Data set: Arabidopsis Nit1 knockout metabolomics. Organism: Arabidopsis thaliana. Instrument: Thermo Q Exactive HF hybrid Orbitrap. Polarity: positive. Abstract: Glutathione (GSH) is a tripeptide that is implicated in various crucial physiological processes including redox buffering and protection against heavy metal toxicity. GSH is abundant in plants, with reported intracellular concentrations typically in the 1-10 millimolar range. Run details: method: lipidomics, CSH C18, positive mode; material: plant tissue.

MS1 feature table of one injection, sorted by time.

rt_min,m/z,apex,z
8.19,547.510,7.1e5,1
8.19,317.115,5.5e5,-
8.19,716.653,2.0e6,1
8.19,696.679,5.5e5,-
8.19,216.923,5.3e5,-
8.19,703.602,3.7e5,1
8.20,214.106,5.1e5,-
8.20,214.071,4.1e5,-
8.22,967.265,4.7e5,1
8.23,142.004,3.2e5,-
8.24,236.168,2.4e6,-
8.24,156.113,1.3e6,-
8.24,846.294,1.2e6,1
8.24,595.472,7.7e5,-
8.24,720.652,6.1e5,1
8.24,966.264,5.8e5,-
8.24,409.383,5.4e5,-
8.24,644.599,5.1e5,1
8.24,676.604,4.4e5,1
8.24,766.652,3.8e5,-
8.24,784.550,3.8e5,1
8.24,764.678,3.6e5,1
8.24,872.050,3.3e5,-
8.24,978.776,3.3e5,-
8.26,597.489,3.2e6,1
8.26,599.504,7.1e5,1
8.26,492.405,3.8e5,1
8.26,868.037,3.7e5,2
8.26,882.697,3.2e5,3
8.26,769.487,3.1e5,1
8.27,393.291,4.7e5,-
8.27,694.636,4.6e5,1
8.27,338.342,4.4e5,-
8.27,765.009,3.3e5,2
8.27,876.709,3.1e5,1
8.27,401.290,1.8e6,1
8.27,615.536,1.3e6,1
8.27,883.539,7.6e5,2
8.27,878.662,5.2e5,1
8.27,479.393,4.5e5,-
